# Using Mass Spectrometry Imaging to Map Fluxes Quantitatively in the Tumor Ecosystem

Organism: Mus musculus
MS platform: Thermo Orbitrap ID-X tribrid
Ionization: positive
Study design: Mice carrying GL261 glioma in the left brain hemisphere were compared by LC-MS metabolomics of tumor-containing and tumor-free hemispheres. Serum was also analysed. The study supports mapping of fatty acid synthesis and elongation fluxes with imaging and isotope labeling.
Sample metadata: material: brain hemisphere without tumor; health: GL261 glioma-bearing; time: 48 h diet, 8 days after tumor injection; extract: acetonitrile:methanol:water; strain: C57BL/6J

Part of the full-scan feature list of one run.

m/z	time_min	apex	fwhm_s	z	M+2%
87.044	5.47	1.9e4	9	-	-
88.112	5.47	1.7e4	7	-	-
86.060	5.47	1.6e4	7	-	-
166.052	5.47	1.5e4	5	-	-
761.588	5.47	1.4e4	20	-	-
106.052	5.47	1.4e4	18	-	-
121.086	5.47	1.3e4	11	-	-
132.056	5.47	1.2e4	13	-	-
145.097	5.47	1.1e4	7	-	-
543.183	5.47	9.9e3	15	-	-
197.044	5.47	9.1e3	5	-	-
514.046	5.47	9.1e3	9	-	-
93.045	5.47	8.8e3	24	-	-
86.096	5.47	6.8e3	15	-	-
333.334	5.47	6.3e3	9	-	-
74.060	5.47	5.1e3	17	-	-
104.069	5.50	3.7e4	13	-	-
190.107	5.50	2.8e4	15	-	-
103.956	5.50	2.6e4	15	-	-
176.971	5.50	1.4e4	26	-	-
256.081	5.50	1.2e4	11	-	-
199.020	5.50	1.1e4	7	-	-
161.130	5.50	8.4e3	7	-	-
123.964	5.53	5.2e4	15	-	-
322.107	5.53	4.5e4	11	1	-
166.053	5.53	3.5e4	7	-	-
314.085	5.53	3.3e4	11	-	-
332.089	5.53	2.6e4	5	-	-
116.143	5.53	2.3e4	9	-	-
194.065	5.53	2.2e4	7	-	-
118.086	5.53	1.7e4	7	-	-
95.060	5.53	1.7e4	15	-	-
237.911	5.53	1.5e4	16	-	-
130.050	5.53	1.5e4	24	-	-
105.954	5.53	1.4e4	20	-	-
120.065	5.53	1.1e4	11	-	-
103.075	5.53	9.5e3	16	-	-
123.100	5.53	9.4e3	26	-	-
89.060	5.53	7.7e3	20	-	-
102.055	5.53	7.2e3	7	-	-
324.845	5.53	6.1e3	7	-	-
171.149	5.53	5.1e3	11	-	-
168.065	5.53	4.9e3	13	-	-
80.024	5.53	4.8e3	26	-	-
160.097	5.53	4.6e3	22	-	-
198.149	5.53	3.6e3	24	-	-
162.076	5.53	3.1e3	22	-	-
194.085	5.56	4.0e4	26	1	-
199.021	5.56	3.3e4	9	-	-
340.980	5.56	2.9e4	11	-	-
361.057	5.56	2.8e4	9	-	-
383.039	5.56	2.5e4	9	-	-
138.091	5.56	2.0e4	28	-	-
458.950	5.56	1.8e4	15	1	-
368.082	5.56	1.8e4	13	-	-
102.127	5.56	1.7e4	13	-	-
373.038	5.56	1.6e4	9	-	-
86.060	5.56	1.3e4	9	-	-
354.976	5.56	1.1e4	11	-	-
167.048	5.56	9.3e3	9	-	-
351.056	5.56	9.2e3	9	-	-
210.899	5.56	9.2e3	11	-	-
358.990	5.56	8.7e3	9	-	-
86.096	5.56	7.8e3	9	-	-
212.897	5.56	7.6e3	9	-	-
318.025	5.56	6.5e3	7	-	-
141.018	5.56	6.3e3	7	-	-
237.006	5.56	6.1e3	7	-	-
314.983	5.56	5.3e3	9	-	-
252.939	5.56	5.0e3	13	-	-
90.021	5.56	4.7e3	26	-	-
394.332	5.56	4.0e3	26	-	-
380.972	5.59	5.0e4	15	-	-
376.017	5.59	3.2e4	11	-	-
375.053	5.59	2.6e4	11	-	-
276.999	5.59	2.1e4	9	-	-
261.058	5.59	1.8e4	28	-	-
176.092	5.59	1.8e4	9	-	-
379.976	5.59	1.5e4	11	-	-
453.994	5.59	1.5e4	13	-	-
263.002	5.59	1.3e4	11	-	-
302.995	5.59	1.0e4	11	-	-
298.040	5.59	1.0e4	11	-	-
396.946	5.59	9.9e3	11	-	-
339.983	5.59	9.3e3	11	-	-
291.069	5.59	8.6e3	17	-	-
396.027	5.59	8.5e3	11	-	-
281.013	5.59	8.4e3	7	-	-
132.056	5.59	8.3e3	11	-	-
375.021	5.59	7.8e3	11	-	-
461.016	5.59	6.6e3	7	-	-
564.990	5.59	6.4e3	9	-	-
214.995	5.59	6.1e3	9	-	-
154.086	5.59	6.0e3	15	-	-
457.953	5.59	5.4e3	9	-	-
531.971	5.59	5.2e3	13	-	-
147.076	5.59	4.8e3	13	-	-
194.082	5.59	4.7e3	21	-	-
365.207	5.59	3.2e3	26	-	-
227.102	5.59	3.0e3	15	-	-
149.023	5.59	2.8e3	26	-	-
352.909	5.59	2.5e3	11	-	-
274.932	5.59	2.4e3	11	-	-
148.060	5.62	3.5e4	26	-	-
118.086	5.62	3.2e4	9	-	-
79.041	5.62	2.7e4	24	-	-
121.965	5.62	2.0e4	20	-	-
219.995	5.62	1.8e4	15	-	-
114.091	5.62	1.6e4	20	-	-
217.155	5.62	1.6e4	11	-	-
175.107	5.62	1.2e4	7	-	-
90.091	5.62	1.2e4	13	-	-
387.019	5.62	8.8e3	13	-	-
166.107	5.62	8.6e3	13	-	-
188.070	5.62	6.1e3	11	-	-
735.573	5.62	5.6e3	15	-	-
115.086	5.62	5.1e3	9	-	-
107.060	5.62	5.0e3	15	-	-
156.102	5.62	4.9e3	15	-	-
120.081	5.62	4.5e3	11	-	-
193.133	5.62	4.4e3	30	-	-
401.946	5.62	4.2e3	9	-	-
191.111	5.62	3.8e3	17	-	-
222.149	5.62	3.4e3	26	-	-
128.082	5.62	2.9e3	17	-	-
127.086	5.62	2.7e3	19	-	-
105.045	5.65	4.1e4	47	1	-
246.145	5.65	2.8e4	11	-	-
221.003	5.65	2.8e4	15	-	-
189.087	5.65	2.4e4	15	-	-
90.055	5.65	9.2e3	28	-	-
284.080	5.65	7.5e3	11	-	-
241.155	5.65	6.6e3	36	-	-
357.213	5.65	6.3e3	17	-	-
236.073	5.65	6.3e3	22	-	-
129.066	5.65	5.6e3	17	-	-
431.083	5.65	5.1e3	11	-	-
143.081	5.65	5.1e3	15	-	-
133.061	5.65	5.0e3	13	-	-
191.091	5.65	5.0e3	15	-	-
782.568	5.65	4.8e3	20	-	-
283.042	5.65	4.8e3	7	-	-
205.065	5.65	4.3e3	7	-	-
82.048	5.65	3.9e3	9	-	-
154.061	5.65	3.3e3	19	-	-
305.303	5.65	3.0e3	21	-	-
127.050	5.65	2.6e3	19	-	-
187.108	5.65	2.4e3	15	-	-
277.089	5.68	2.4e4	15	-	-
320.091	5.68	8.8e3	9	-	-
234.073	5.68	6.9e3	23	-	-
309.094	5.68	6.8e3	25	-	-
308.085	5.68	5.2e3	25	-	-
365.105	5.68	4.9e3	22	-	-
112.075	5.68	4.6e3	13	-	-
239.135	5.68	4.0e3	21	-	-
109.076	5.68	3.9e3	15	-	-
183.102	5.68	3.4e3	10	-	-
276.195	5.68	3.1e3	17	-	-
258.920	5.68	2.7e3	15	-	-
150.077	5.68	2.6e3	15	-	-
265.085	5.71	4.5e4	11	1	-
190.107	5.71	4.0e4	25	-	-
574.095	5.71	3.5e4	11	1	-
175.108	5.71	3.2e4	8	-	-
88.112	5.71	3.0e4	39	-	-
112.051	5.71	2.7e4	23	-	-
393.329	5.71	2.6e4	66	-	-
130.159	5.71	2.5e4	25	-	-
202.180	5.71	2.3e4	44	-	-
86.060	5.71	2.1e4	25	-	-
130.050	5.71	2.1e4	17	-	-
158.154	5.71	2.0e4	17	-	-
213.073	5.71	1.8e4	21	-	-
90.091	5.71	1.6e4	15	-	-
469.938	5.71	1.3e4	15	1	-
261.121	5.71	1.2e4	24	-	-
83.060	5.71	1.2e4	25	-	-
198.076	5.71	1.2e4	13	-	-
250.051	5.71	1.2e4	20	-	-
121.086	5.71	1.2e4	17	-	-
88.076	5.71	1.1e4	26	-	-
220.081	5.71	1.1e4	11	-	-
180.066	5.71	9.7e3	11	-	-
93.045	5.71	9.0e3	9	-	-
103.131	5.71	8.8e3	17	-	-
84.044	5.71	8.7e3	43	-	-
194.117	5.71	8.7e3	17	-	-
106.052	5.71	8.6e3	11	-	-
364.117	5.71	8.6e3	28	-	-
161.092	5.71	8.5e3	10	-	-
132.065	5.71	8.4e3	17	-	-
189.123	5.71	8.3e3	21	-	-
456.883	5.71	8.3e3	15	-	-
596.077	5.71	8.0e3	10	-	-
666.586	5.71	7.7e3	23	-	-
365.174	5.71	7.5e3	8	-	-
74.096	5.71	7.4e3	13	-	-
188.070	5.71	7.2e3	21	-	-
84.081	5.71	7.1e3	9	-	-
